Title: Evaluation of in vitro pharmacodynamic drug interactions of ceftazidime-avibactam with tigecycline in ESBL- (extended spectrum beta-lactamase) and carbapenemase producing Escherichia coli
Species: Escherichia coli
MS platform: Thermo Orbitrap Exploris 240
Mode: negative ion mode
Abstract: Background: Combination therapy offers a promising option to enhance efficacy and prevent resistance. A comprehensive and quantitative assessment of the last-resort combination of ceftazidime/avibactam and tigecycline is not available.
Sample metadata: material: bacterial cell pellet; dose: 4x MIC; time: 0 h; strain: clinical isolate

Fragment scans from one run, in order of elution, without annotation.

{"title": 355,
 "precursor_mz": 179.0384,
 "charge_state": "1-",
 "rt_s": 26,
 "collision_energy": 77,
 "mass_to_charge": [58.7464, 65.7545, 71.1277, 91.9234, 133.0843],
 "RelativeIntensity": [91.3, 78.4, 79.8, 100.0, 86.0]}

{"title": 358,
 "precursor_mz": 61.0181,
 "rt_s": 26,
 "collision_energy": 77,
 "mass_to_charge": [60.9932, 61.0182],
 "RelativeIntensity": [1.4, 100.0]}

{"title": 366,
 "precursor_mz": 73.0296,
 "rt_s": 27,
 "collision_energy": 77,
 "mass_to_charge": [73.0296],
 "RelativeIntensity": [100.0]}

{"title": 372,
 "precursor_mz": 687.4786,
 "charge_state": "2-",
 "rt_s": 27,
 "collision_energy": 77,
 "mass_to_charge": [152.9966, 253.2169, 254.2220, 255.2328, 281.2487, 399.9476],
 "RelativeIntensity": [16.8, 65.7, 13.3, 100.0, 60.3, 9.4]}

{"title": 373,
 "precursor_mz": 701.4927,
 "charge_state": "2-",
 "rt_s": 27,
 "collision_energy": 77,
 "mass_to_charge": [152.9966, 188.9915, 209.8402, 253.2181, 254.2207, 255.2330, 256.2389, 267.2343, 281.2483, 282.2516, 471.4640],
 "RelativeIntensity": [34.1, 9.4, 11.0, 27.2, 15.7, 87.5, 17.3, 13.3, 100.0, 25.6, 10.1]}

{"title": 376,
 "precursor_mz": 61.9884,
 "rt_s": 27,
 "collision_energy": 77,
 "mass_to_charge": [45.9935, 61.9885],
 "RelativeIntensity": [8.3, 100.0]}

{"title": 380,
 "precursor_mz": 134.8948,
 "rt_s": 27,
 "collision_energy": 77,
 "mass_to_charge": [66.0106, 77.9948, 79.9612, 99.9258, 134.8948],
 "RelativeIntensity": [4.9, 4.2, 5.0, 8.5, 100.0]}

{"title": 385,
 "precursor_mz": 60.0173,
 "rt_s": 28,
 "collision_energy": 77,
 "mass_to_charge": [59.9855, 60.0173],
 "RelativeIntensity": [0.7, 100.0]}

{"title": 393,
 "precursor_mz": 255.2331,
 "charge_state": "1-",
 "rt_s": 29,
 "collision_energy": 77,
 "mass_to_charge": [255.2332],
 "RelativeIntensity": [100.0]}

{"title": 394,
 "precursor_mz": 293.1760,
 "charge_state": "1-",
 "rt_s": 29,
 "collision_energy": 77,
 "mass_to_charge": [71.0139, 96.9603, 148.0540, 192.1166, 193.1593, 218.0948, 220.1471, 221.1550, 236.0747, 236.1056, 274.8808, 293.1775],
 "RelativeIntensity": [6.1, 8.5, 2.6, 6.7, 3.2, 2.1, 53.5, 100.0, 2.9, 59.9, 4.2, 7.5]}

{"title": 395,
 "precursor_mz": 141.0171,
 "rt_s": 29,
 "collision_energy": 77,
 "mass_to_charge": [41.4348, 46.4180, 55.6551, 59.0140, 92.2209, 112.0635, 120.3485, 123.1834],
 "RelativeIntensity": [2.3, 2.4, 2.4, 100.0, 2.7, 2.8, 2.6, 2.7]}

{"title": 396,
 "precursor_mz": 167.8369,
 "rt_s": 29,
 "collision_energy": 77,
 "mass_to_charge": [42.3780, 52.1293, 111.8275, 132.8681, 167.8382],
 "RelativeIntensity": [4.2, 4.2, 4.2, 100.0, 12.4]}
